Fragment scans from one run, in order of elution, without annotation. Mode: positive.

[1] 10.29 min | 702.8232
strong (>30%): 226.952 362.923
medium (5-30%): 158.965 227.954 294.938 430.916 432.920
weak (<5%): 228.953 364.923

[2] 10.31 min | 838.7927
strong (>30%): 226.953 362.927 430.914 498.905 566.889 634.882
medium (5-30%): 129.986 198.955 218.932 284.969 363.929 379.919 409.167 430.973 431.924 499.904 541.498 567.903 636.868 636.906 702.865 702.969 703.855 719.860 770.852 772.862 835.478 836.580

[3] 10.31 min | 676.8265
strong (>30%): 200.951 336.926 404.918 472.901
medium (5-30%): 158.960 175.939 226.950 265.963 375.942 393.316 401.937 405.921 408.185 430.911 441.224 443.861 447.905 469.358 469.921 487.285 498.906 515.888 539.333 541.897 543.362 583.868 631.468 651.844

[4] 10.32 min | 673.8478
strong (>30%): 158.964 200.951 226.952 265.962
medium (5-30%): 107.964 129.993 174.932 310.930 333.948 336.243 336.928 343.231 356.091 362.931 401.946 404.922 420.888 458.875 459.348 472.904 485.358 537.214 607.549 631.523 642.829 642.891 670.434 671.956

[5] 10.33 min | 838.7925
strong (>30%): 226.950 362.925 430.914
medium (5-30%): 129.990 142.033 158.968 225.126 227.956 228.960 289.149 294.937 295.940 336.917 352.903 363.931 420.883 430.136 430.965 431.918 432.997 498.893 504.412 557.870 566.893 567.368 626.844 634.890 702.863

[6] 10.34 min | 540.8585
strong (>30%): 158.963 200.951
medium (5-30%): 129.987 135.002 170.842 174.940 198.949 201.957 205.124 206.120 210.192 216.930 226.945 265.957 271.128 301.215 312.289 315.200 316.081 335.217 336.928 378.918 389.077 406.240 446.914 503.299 507.334 538.565

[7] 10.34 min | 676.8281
strong (>30%): 200.953 226.951 268.937 336.925 362.926 401.931 404.917 430.909 472.895
medium (5-30%): 129.984 174.935 221.175 265.961 270.972 271.971 294.939 401.960 405.915 425.008 432.897 447.905 469.920 515.886 516.887 608.902 643.455 647.895 651.878

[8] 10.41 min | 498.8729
strong (>30%): 158.963 226.951
medium (5-30%): 90.976 160.967 163.945 227.954 229.082 496.279 496.566
weak (<5%): 159.968 286.109 297.054 495.569 496.492 497.304

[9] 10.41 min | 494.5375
strong (>30%): 142.939 156.922 158.970 184.891 184.953 218.920 226.951 242.856 243.290 266.271 270.303 292.227 345.287 352.230 357.143 378.310 431.388 435.199 455.351 460.487 463.276 463.782 491.445 491.688 492.288 492.332
medium (5-30%): 187.209 491.246

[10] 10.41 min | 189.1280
strong (>30%): 134.096 148.112 149.121
medium (5-30%): 106.909 117.056 135.021 135.102 146.082 159.089 160.097 173.109 174.123

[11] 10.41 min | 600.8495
strong (>30%): 226.951 362.927 430.912
medium (5-30%): 123.936 158.962 160.972 174.935 200.953 243.943 265.958 268.940 271.981 294.153 328.915 336.918 352.245 431.913 463.019 486.828 496.332 498.889 524.840 534.417 558.557 561.859 566.870 568.891 598.419

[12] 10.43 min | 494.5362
strong (>30%): 156.946 158.961 172.110 207.094 226.962 229.049 242.280 264.255 280.862 285.151 289.160 293.130 298.903 315.116 337.806 348.267 352.891 357.140 357.192 401.900 421.197 427.317 477.197 491.409 491.488
medium (5-30%): 492.539

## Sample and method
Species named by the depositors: Scleractinia
Acquired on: maXis
Study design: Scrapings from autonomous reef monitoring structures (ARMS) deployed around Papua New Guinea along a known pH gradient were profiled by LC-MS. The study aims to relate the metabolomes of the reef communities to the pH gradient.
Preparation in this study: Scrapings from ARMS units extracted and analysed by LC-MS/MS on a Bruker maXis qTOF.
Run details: material: ARMS unit scrapings; setting: coral reef with pH gradient, Papua New Guinea; method: maXis qTOF LC-MS
Title: Papua New Guinea pH gradient ARMS
